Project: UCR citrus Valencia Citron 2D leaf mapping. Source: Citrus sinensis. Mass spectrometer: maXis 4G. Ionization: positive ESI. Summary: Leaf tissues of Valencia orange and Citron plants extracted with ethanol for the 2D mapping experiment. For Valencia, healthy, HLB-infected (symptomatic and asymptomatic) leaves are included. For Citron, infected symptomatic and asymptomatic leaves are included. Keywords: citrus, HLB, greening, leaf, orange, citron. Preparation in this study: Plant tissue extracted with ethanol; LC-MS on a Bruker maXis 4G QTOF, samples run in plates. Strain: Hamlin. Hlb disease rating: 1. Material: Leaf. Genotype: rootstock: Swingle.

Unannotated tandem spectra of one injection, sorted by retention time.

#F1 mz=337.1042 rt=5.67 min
m/e|rel_int (%)
85.0660|10
105.0306|8
148.0749|7
179.1877|9
182.0417|11
187.0975|8
200.9865|7
213.0558|8
254.0313|10
255.0541|11
261.8722|6
276.9012|10
284.0314|7
285.0705|10
294.9217|10
297.9249|9
302.9125|7
308.9023|7
308.9837|12
312.9296|15
317.9158|7
322.0660|7
322.8377|7
328.9198|9
331.0552|10
335.1652|10
335.2229|11
337.1049|100

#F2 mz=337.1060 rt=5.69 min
m/e|rel_int (%)
135.1151|5
164.0479|4
169.9897|6
194.0286|6
209.0514|6
226.9662|9
229.0890|10
230.9243|7
259.1491|4
265.1426|5
274.8994|7
277.1471|4
277.8972|7
278.9227|6
290.1244|5
294.0154|6
294.9268|5
296.8936|7
308.1460|5
312.9255|10
313.1304|7
314.9397|8
318.1619|9
321.0752|4
326.9269|6
331.2160|5
335.2196|6
337.1042|100

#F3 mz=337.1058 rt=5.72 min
m/e|rel_int (%)
156.9342|7
159.0044|12
177.0559|7
197.1332|6
199.1065|7
203.0446|10
211.0169|7
219.0721|8
227.1078|6
229.0851|8
234.0305|8
243.0919|8
248.0905|7
263.1533|8
268.8900|8
286.0548|8
294.9634|7
302.0774|7
303.9059|9
306.1265|9
311.9118|8
312.9279|16
314.0751|9
316.8926|8
317.9266|7
325.0870|7
331.2172|7
337.1025|100

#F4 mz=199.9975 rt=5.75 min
m/e|rel_int (%)
84.9568|15
95.0454|14
115.9561|18
117.0013|12
129.0726|14
141.9293|16
143.0156|16
146.0400|16
156.0293|33
157.0658|19
157.9619|29
157.9985|14
158.9672|20
161.0238|20
176.0144|14
176.0471|59
176.9813|70
179.0438|15
181.0849|21
185.0485|100
186.9569|17
190.0585|19
193.9809|16
194.0512|48
194.9835|14
196.2063|13
197.0572|42
197.8114|13

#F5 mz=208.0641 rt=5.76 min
m/e|rel_int (%)
84.9599|6
98.9862|6
120.0273|9
125.9845|15
128.9533|7
143.9988|6
146.9589|6
154.0737|7
163.0858|9
166.1219|9
169.0363|11
169.0617|6
173.0846|7
176.0425|35
184.9640|12
185.0478|72
186.9261|7
187.0477|7
188.0506|10
189.8037|9
190.2370|12
191.1634|10
194.0167|9
194.0547|100
198.0590|7
202.9739|7
203.0576|6
208.0668|21

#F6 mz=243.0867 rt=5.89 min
m/e|rel_int (%)
111.9666|21
128.0630|25
131.0475|37
144.0890|28
160.0719|17
163.0322|20
169.0643|20
170.9649|23
175.0420|73
185.0234|23
185.0653|18
189.0525|65
199.0834|19
199.9989|24
201.0505|21
203.9167|22
208.1643|28
210.0563|21
210.0696|27
210.9735|25
212.0828|39
217.0854|54
219.0577|24
220.0722|20
227.0704|100
231.0661|24
241.0288|23
241.0695|35

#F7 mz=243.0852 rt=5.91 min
m/e|rel_int (%)
85.0652|29
128.0656|48
131.9725|19
134.0091|14
147.0423|15
153.0667|14
155.0870|17
158.9701|18
171.0881|18
173.0574|13
175.0399|100
183.0865|12
184.0541|17
184.0821|21
185.0583|14
187.0395|24
189.0185|14
189.0580|77
190.0616|19
199.0784|28
202.9608|21
209.9557|16
213.0627|13
217.1015|18
218.0637|13
227.0395|13
227.0717|44
241.0838|18

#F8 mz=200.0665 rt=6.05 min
m/e|rel_int (%)
117.0675|8
139.0559|6
145.0650|12
155.0389|6
159.0398|35
160.0078|8
167.0450|10
168.0438|78
171.0504|11
173.0649|23
174.9799|7
175.9711|12
176.0116|11
176.0352|7
176.0500|6
176.9789|8
177.0052|10
177.0506|100
180.0582|7
182.0788|8
183.0774|9
186.0355|20
186.0562|51
186.8354|7
189.0567|7
194.0552|11
194.9948|16
200.0701|10

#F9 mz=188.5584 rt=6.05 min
m/e|rel_int (%)
131.0494|100
132.0503|20
145.0161|13
159.0434|14
161.0579|10
168.0440|28
174.0255|10
176.0597|14
186.0537|15
187.0418|32

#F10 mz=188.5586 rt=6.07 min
m/e|rel_int (%)
103.0527|24
108.9051|16
131.0491|100
132.0531|28
150.0342|9
153.0685|33
155.0451|39
159.0400|26
161.0587|31
162.0049|18
168.0434|14
177.0496|19
182.9277|22
185.0488|23
187.0435|15

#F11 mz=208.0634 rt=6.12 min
m/e|rel_int (%)
84.9563|8
125.9887|8
128.0630|4
132.0218|4
142.0522|5
147.0139|6
149.0260|5
153.0779|5
155.0377|5
161.0204|4
167.0396|31
170.0698|5
174.9943|5
175.0218|9
176.0422|69
176.0813|5
177.0434|10
181.0618|4
185.0189|11
185.0473|100
186.0495|6
189.9828|6
190.0426|5
194.0542|24
197.0109|4
198.0635|4
202.0636|4
202.9653|4

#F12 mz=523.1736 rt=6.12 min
m/e|rel_int (%)
218.0562|2
219.0518|2
243.0577|2
259.0940|14
260.1014|5
261.1046|8
262.1082|4
265.0838|100
266.0876|17
267.0955|2
272.0963|2
281.0787|18
282.0843|6
287.0786|3
288.0825|3
296.0835|6
299.0839|3
305.0840|2
333.0689|3
334.0750|2
401.1133|3
402.1293|4
408.1322|2
409.1306|2
410.1274|2
413.1207|2
416.1210|4
521.1625|5

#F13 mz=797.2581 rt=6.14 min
m/e|rel_int (%)
259.1003|2
281.0799|100
282.0812|15
283.0849|2
296.0822|1
299.0906|30
300.0935|6
322.1063|1
323.1051|1
416.1263|2
536.1655|3
536.6612|2
539.1682|34
540.1664|9
541.1702|1

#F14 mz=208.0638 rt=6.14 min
m/e|rel_int (%)
84.9587|22
108.9575|6
125.0035|13
125.9702|7
125.9877|15
141.0221|11
148.0409|7
157.0550|9
164.9612|9
167.0345|15
167.0886|6
167.2083|12
168.0572|9
176.0412|65
176.2051|8
179.0242|7
181.0651|7
184.9670|11
185.0192|14
185.0487|100
185.1914|10
189.0899|8
191.1405|7
194.0499|36
195.9975|10
199.0583|16
200.0484|9
208.0643|81

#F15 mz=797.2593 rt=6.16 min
m/e|rel_int (%)
175.1225|12
189.8619|10
214.0042|11
247.9275|11
281.0776|100
282.1093|15
295.1181|9
299.0900|33
323.0611|11
424.9988|10
427.0216|11
450.0111|13
455.3365|10
459.4059|10
461.7956|10
468.8608|10
478.7912|10
539.1711|36
539.2177|14
540.1591|20
541.4817|18
545.0540|11
576.3111|11
599.8196|15
610.9791|12
636.1752|11
643.1628|11
665.0188|10

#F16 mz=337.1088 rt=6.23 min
m/e|rel_int (%)
92.9876|4
98.9850|7
111.0841|6
125.0164|17
163.0344|5
165.1296|7
192.0932|5
195.0645|4
230.0719|5
241.1834|4
266.9995|4
270.9754|6
272.0147|7
276.8898|12
294.9250|11
296.8658|5
296.9121|4
308.9055|11
310.8613|4
315.0767|5
323.9007|6
329.3736|6
330.9209|6
331.2185|5
331.9873|5
335.2215|10
335.2715|13
337.1094|100

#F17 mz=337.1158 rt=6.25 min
m/e|rel_int (%)
125.0150|32
127.0125|13
129.0643|3
139.0318|8
156.0815|4
160.0867|3
163.0322|3
175.1106|3
175.1549|4
194.0424|5
215.0902|8
221.0718|2
238.0760|2
259.1041|3
260.0504|3
280.9277|4
284.3128|3
287.0785|2
294.8368|2
294.9222|6
308.9171|3
309.9115|4
313.9684|3
314.0032|3
320.8800|3
330.0085|3
330.8815|3
337.1198|100

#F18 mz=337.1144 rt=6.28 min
m/e|rel_int (%)
103.0721|20
115.0542|14
125.0159|100
129.0685|15
146.8689|18
202.9972|12
211.0683|17
239.0975|17
254.9032|18
267.0381|18
268.1059|13
275.0071|19
276.9064|21
277.8898|12
280.1273|23
285.0634|18
290.0835|13
290.8981|13
294.2263|19
294.9223|28
303.0502|15
310.1116|13
312.9261|14
315.9167|19
335.0422|12
335.0863|15
335.1869|12
335.2599|12

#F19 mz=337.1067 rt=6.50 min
m/e|rel_int (%)
148.1208|6
153.0164|4
164.1505|4
170.1280|4
185.0637|6
198.9610|4
200.9754|5
207.0730|6
229.1014|7
232.0899|4
235.0470|5
264.0658|4
277.1974|5
291.8908|6
293.8963|4
294.1471|6
294.9064|9
295.1154|5
296.9053|4
308.8848|5
308.9091|7
311.1113|4
312.9324|14
314.0439|5
315.0888|8
331.2156|4
335.1107|6
337.1037|100

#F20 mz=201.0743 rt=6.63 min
m/e|rel_int (%)
100.9374|6
113.9607|6
117.0556|7
134.0128|5
152.0609|5
157.9815|4
158.9632|8
158.9975|7
159.0406|5
161.9055|7
162.0610|8
169.0508|16
176.9786|33
177.9816|6
178.0581|100
181.9861|3
187.0620|20
189.0543|6
189.8351|3
192.0668|24
193.1127|7
194.9906|15
199.0442|4
201.0754|16

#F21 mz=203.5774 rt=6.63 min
m/e|rel_int (%)
128.0652|5
131.0178|5
140.0313|4
149.0396|5
151.0328|5
155.0891|5
157.0509|5
163.0576|5
166.9603|4
168.0497|5
169.0519|11
171.0478|6
178.0587|100
178.0855|7
179.0504|8
181.2215|5
182.0736|4
183.0870|5
183.8496|6
187.0618|43
189.0564|9
190.0027|6
190.0692|26
192.0681|8
199.0732|11
200.1073|6
201.0759|52
201.2129|5

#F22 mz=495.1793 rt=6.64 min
m/e|rel_int (%)
198.8875|5
245.1193|12
246.1148|4
251.0673|58
252.0748|8
253.0844|5
265.0872|11
265.1393|4
267.0671|13
267.1018|100
268.0997|11
269.0799|16
274.2851|5
275.0895|6
285.1141|24
286.1146|11
291.1121|9
292.0943|5
321.0273|5
350.4331|5
360.8631|5
380.1302|7
387.1415|16
442.9790|6
453.0580|5
462.1372|6
463.3922|7
492.6766|5

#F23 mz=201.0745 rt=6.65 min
m/e|rel_int (%)
84.9610|5
114.9717|8
137.9659|7
145.8966|8
146.1047|6
156.0603|6
158.9691|11
159.0476|7
159.9727|7
168.9837|9
169.0527|21
172.0448|5
176.9763|32
177.9832|11
178.0586|39
180.9370|7
184.1696|6
187.0620|100
190.0498|7
192.0668|23
194.9921|6
199.1086|6
201.0753|64

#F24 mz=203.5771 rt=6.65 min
m/e|rel_int (%)
109.1008|3
144.9587|3
146.0709|3
153.0690|3
157.0514|4
159.0425|3
160.0515|4
169.0527|17
172.0452|3
173.0492|3
177.0474|4
178.0577|100
179.0616|6
181.0675|6
187.0630|55
187.1356|4
189.0551|3
190.0668|17
192.0649|12
192.1879|4
199.0701|4
199.9340|3
201.0740|43
202.0533|3

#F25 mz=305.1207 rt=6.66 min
m/e|rel_int (%)
136.0073|2
157.0438|2
159.0455|3
201.0926|3
217.7703|2
229.0832|3
240.0364|3
245.1165|15
248.0929|3
259.0944|2
262.7879|2
267.1022|7
269.0154|2
269.0367|4
273.0916|3
282.0741|3
282.1052|29
282.3088|4
283.1093|3
284.1085|3
285.1115|6
287.3506|3
291.0158|2
291.1084|100
292.1091|9
295.0956|3
303.1117|5
303.1912|3

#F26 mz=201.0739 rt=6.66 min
m/e|rel_int (%)
88.0774|10
97.9906|10
108.0526|11
115.0532|9
121.1060|11
133.0712|9
139.0236|9
151.0299|9
156.0869|10
158.0486|8
159.1615|7
170.9637|9
171.0474|17
176.0448|10
176.9757|51
178.0567|100
178.1243|12
178.1488|9
181.9914|8
182.9355|9
187.0620|75
190.0652|16
194.9913|20
195.0288|9
195.0904|9
198.1042|9
199.0372|8
201.0764|63

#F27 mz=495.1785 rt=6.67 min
m/e|rel_int (%)
109.1019|5
231.1137|7
246.1258|7
251.0683|73
251.1977|5
252.0780|14
253.1102|5
265.0849|35
266.0830|9
267.0977|68
268.1023|15
269.0799|27
270.0840|6
283.0385|6
285.1067|14
286.1166|11
308.1342|6
322.1090|5
350.8593|5
359.8684|4
381.4693|5
387.1261|5
389.8555|5
392.3452|5
406.1509|4
475.3375|6
493.1072|11
493.1603|100

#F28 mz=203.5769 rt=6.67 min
m/e|rel_int (%)
113.0159|8
128.0632|13
148.0392|7
160.0829|7
161.0852|9
162.0447|9
163.0034|6
169.0524|20
173.0927|9
173.9898|11
174.0616|7
177.0507|8
178.0591|100
179.0648|8
185.1223|6
187.0025|10
187.0377|9
187.0629|60
188.0579|7
188.1044|12
189.0677|9
190.0709|10
192.0686|18
194.0650|15
197.0609|10
199.0672|6
200.0674|7
201.0761|53

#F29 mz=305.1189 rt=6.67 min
m/e|rel_int (%)
122.0346|12
145.9808|14
157.0858|12
159.1279|11
160.0910|12
179.0515|22
185.0619|18
189.0561|12
191.0487|12
192.0604|11
229.0837|12
245.1185|32
246.1189|21
247.1307|12
248.0860|12
252.1187|13
259.0926|20
266.9644|12
267.0975|41
270.9215|12
277.2065|11
281.0798|21
282.1019|63
285.1093|21
291.1086|100
292.1075|12
296.0927|15
303.1732|20

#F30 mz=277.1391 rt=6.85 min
m/e|rel_int (%)
93.0692|2
95.0836|4
97.0275|3
107.0839|2
131.0044|8
132.0266|2
133.9943|2
147.0319|3
149.0136|7
156.0362|19
157.0438|2
167.0241|3
168.0391|2
176.8905|2
177.0066|4
195.0139|2
209.9879|2
216.9667|2
229.0863|2
229.9977|5
233.0349|2
234.9519|2
252.9645|3
257.9619|2
271.0234|2
275.0773|2
275.2838|3
277.1395|100

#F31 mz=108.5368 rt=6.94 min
m/e|rel_int (%)
77.9988|100
86.0173|100
87.0066|65

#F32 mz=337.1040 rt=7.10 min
m/e|rel_int (%)
135.1206|48
146.0593|81
172.9322|45
185.1050|74
206.9302|55
216.1122|57
222.1198|52
230.9205|74
233.0529|43
260.1006|95
266.8534|57
284.9139|50
286.1560|62
290.0854|71
293.0352|67
305.1145|71
309.3868|48
313.0680|67
314.9099|100
317.9201|60
319.2288|45
319.9408|43
325.0892|62
331.2264|60
334.8336|81
335.1488|67
335.1832|43
335.2411|52

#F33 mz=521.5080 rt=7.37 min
m/e|rel_int (%)
95.0815|10
111.0492|13
125.0044|18
184.0748|100
243.2904|20
260.9434|12
295.1849|11
305.0644|14
333.2495|11
338.2863|20
339.2883|17
381.8310|11
394.8309|10
409.1652|17
420.0643|11
445.0468|13
458.4688|11
464.9928|11
472.1398|13
476.0487|13
493.3447|10
498.0572|13
498.4992|16
506.7310|11
507.4737|19
507.5067|20
507.9991|11
519.3260|14

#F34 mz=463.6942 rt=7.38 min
m/e|rel_int (%)
84.0445|14
93.0673|6
130.0509|10
157.0504|6
243.0496|7
246.8515|6
259.0944|6
277.0831|6
313.1419|7
324.1126|9
329.8812|7
337.2896|7
367.1419|7
383.1563|9
396.6693|6
403.8661|6
412.9905|7
413.0823|7
424.8351|6
426.1805|12
427.6820|6
432.1586|8
445.3150|7
447.6713|6
450.7789|6
459.2131|8
460.2225|14
463.6930|100

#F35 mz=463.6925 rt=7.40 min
m/e|rel_int (%)
77.0431|5
84.0444|10
130.0511|16
140.0205|6
201.0488|6
229.0806|6
237.0826|5
252.1005|10
253.0911|5
287.1120|5
295.1197|8
335.2558|32
336.2617|7
385.8568|6
392.8588|5
399.1695|5
417.0538|9
426.1755|21
426.6864|8
427.1657|7
432.1837|7
432.9061|5
433.2457|5
445.2004|6
448.1042|6
459.2249|11
460.2319|7
463.6969|100

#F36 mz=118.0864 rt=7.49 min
m/e|rel_int (%)
106.0222|11
118.0873|100

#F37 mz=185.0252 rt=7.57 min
m/e|rel_int (%)
84.9573|27
125.9918|29
128.0636|35
141.0411|26
142.0391|30
145.0623|35
161.0369|90
162.0074|100
170.0434|71
173.0273|23
177.0173|24
179.0433|32
179.9855|26
182.0540|58
183.0789|29

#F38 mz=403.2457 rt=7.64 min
m/e|rel_int (%)
80.9500|9
119.0827|9
149.0543|11
159.0438|9
159.0929|9
176.0311|9
201.1636|11
213.0583|9
219.1800|14
220.1818|9
225.1263|9
227.0792|9
257.2686|9
264.1257|12
265.9985|9
269.9214|10
272.9253|10
300.0190|12
308.9247|9
317.8904|9
343.2282|14
344.2409|22
344.3595|13
356.0187|9
368.8951|14
381.1834|9
383.1638|11
403.2509|100

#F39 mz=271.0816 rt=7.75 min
m/e|rel_int (%)
96.9931|13
117.0365|10
155.0831|9
172.9486|12
175.0403|7
177.0441|21
182.0681|10
183.0043|12
190.9377|9
192.8870|10
199.0730|8
207.0207|12
210.0706|19
211.0728|9
225.0845|10
229.0718|11
232.9943|10
233.1061|8
236.0520|10
239.0396|10
242.0629|11
243.0669|12
247.0288|11
247.0861|8
247.1879|10
250.9078|12
262.0755|44
271.0847|100

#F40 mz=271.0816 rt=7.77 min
m/e|rel_int (%)
148.0459|5
154.9413|5
164.0518|4
165.0651|4
175.0391|5
177.0478|8
177.0698|4
181.0632|3
182.0726|13
183.9543|3
187.0361|6
210.0622|7
211.0694|4
211.0942|5
225.0911|5
227.0708|5
244.0986|3
250.8618|4
252.0441|5
253.9433|7
256.0558|3
259.0656|6
262.0742|40
262.8194|6
264.1013|4
268.9373|3
271.0810|100

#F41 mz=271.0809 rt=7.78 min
m/e|rel_int (%)
116.0614|3
136.9340|4
140.9551|6
152.9551|4
155.0894|5
165.0746|3
167.0834|3
168.0477|5
172.9466|5
177.0534|5
180.0422|6
182.0797|3
209.0576|8
210.0696|13
211.0787|6
220.0425|4
225.0768|3
226.0934|3
227.0774|3
236.0579|4
244.0448|5
251.0095|4
253.0657|3
262.0783|18
262.2219|6
262.3113|4
268.9394|3
271.0808|100

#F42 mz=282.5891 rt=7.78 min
m/e|rel_int (%)
155.0824|3
159.0407|2
159.9914|2
165.0745|3
177.0513|4
183.0794|5
186.0605|2
189.0522|2
190.0602|2
197.0949|3
199.2295|2
201.9648|2
203.0910|2
211.0820|3
225.0915|4
260.8904|2
261.0575|2
262.0769|18
262.2478|2
267.1237|2
270.8345|2
271.0063|2
271.0809|100
271.3066|2
271.8121|2
272.0850|7
280.0864|31
280.3109|2

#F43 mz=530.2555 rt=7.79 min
m/e|rel_int (%)
131.0468|12
159.0408|4
175.0398|3
187.0369|2
189.0550|56
190.0584|7
191.0633|4
203.0718|20
204.0718|5
217.0907|4
229.0840|8
255.0996|8
262.0728|3
269.1137|6
283.1326|30
309.1451|3
363.0867|8
377.0981|3
378.0957|2
389.0996|3
391.1233|3
409.9708|3
485.1990|100
485.2845|2
486.1967|35
487.1955|5
488.1996|2
530.2618|13

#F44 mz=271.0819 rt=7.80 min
m/e|rel_int (%)
81.0693|6
85.1012|7
134.9732|6
152.9827|5
162.0034|7
172.9631|6
176.9686|8
177.0472|7
181.0629|4
183.0790|4
186.0549|7
190.9043|5
202.9591|5
210.0572|5
213.9444|6
224.1069|5
228.1411|5
230.9324|8
237.1341|5
237.9166|5
241.0339|6
243.0934|5
248.9969|6
250.9315|8
257.0166|4
260.9422|6
262.0826|17
271.0811|100

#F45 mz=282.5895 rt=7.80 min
m/e|rel_int (%)
131.0468|2
139.0381|3
168.0467|4
177.0512|8
179.0825|2
183.0844|5
189.0544|3
197.0995|2
210.0581|3
213.0556|3
225.0875|4
244.0497|2
244.1015|2
246.0877|2
250.9593|3
251.0624|3
259.0666|3
262.0775|25
262.1608|2
262.2917|2
264.1448|2
267.0060|3
271.0819|100
272.0595|2
272.0877|10
272.2247|3
273.0819|4
280.0878|33

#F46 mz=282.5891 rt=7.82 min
m/e|rel_int (%)
97.0653|4
99.1217|6
155.0826|5
160.0440|5
163.0511|4
182.0699|6
186.0517|4
187.0377|5
209.0629|8
210.0706|5
218.2063|4
225.0856|6
229.0833|4
243.0512|5
243.9436|4
251.2104|6
262.0418|4
262.0749|14
263.2612|4
267.0721|6
271.0814|100
272.0877|8
272.1081|8
272.1560|5
273.1045|5
280.0515|4
280.0851|33
281.0832|12

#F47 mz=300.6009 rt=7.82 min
m/e|rel_int (%)
111.1172|6
157.0994|6
166.0692|8
177.0537|19
186.0543|7
189.0582|7
193.0731|8
198.1091|7
225.0916|11
232.1076|7
243.1087|7
254.0581|6
257.0707|7
262.0499|11
262.0748|39
266.8851|7
266.9546|7
267.9568|11
271.0828|69
274.0285|6
276.0583|8
277.0892|7
280.0862|47
282.0985|8
289.0941|100
290.8932|8
298.0946|11
299.0631|9

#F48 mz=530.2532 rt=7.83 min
m/e|rel_int (%)
133.0869|10
136.9190|7
175.0392|11
176.0447|7
179.0296|7
189.0567|53
190.0549|10
203.0714|34
229.0891|8
255.0984|28
267.1031|8
269.1166|10
283.1404|30
309.1506|12
314.1399|8
339.7461|8
356.8864|9
377.0963|7
407.7702|10
412.8411|7
467.7825|7
475.8424|13
484.9009|9
485.1982|100
486.1944|51
487.5160|7
508.8140|10
530.2576|12

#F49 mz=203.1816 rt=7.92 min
m/e|rel_int (%)
81.0721|7
95.0878|15
96.0864|6
107.0843|6
109.0863|5
109.1039|6
116.9732|5
117.0000|7
119.0852|17
133.1053|5
147.1167|22
159.1210|7
160.1247|5
161.1308|8
178.0585|8
179.0475|8
186.0981|4
186.9592|4
188.1250|7
192.0400|7
196.9881|3
203.1810|100

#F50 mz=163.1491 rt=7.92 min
m/e|rel_int (%)
81.0693|23
89.9629|6
107.0821|29
135.1185|3
141.9636|6
142.9807|8
144.9932|5
148.0848|8
151.1499|5
163.1461|100

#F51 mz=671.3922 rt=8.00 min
m/e|rel_int (%)
81.0307|7
81.0703|1
95.0855|1
107.0857|2
125.0582|8
133.1018|2
143.0699|2
147.1172|2
163.1487|7
183.0983|2
203.1801|5
221.1916|2
243.1722|18
244.1765|6
261.1826|2
327.1613|3
328.1608|1
345.2411|84
346.2449|40
347.2488|6
349.1419|100
350.1461|18
351.1502|2
355.1382|2
367.1513|1
467.1757|1
485.1847|8
486.1891|3
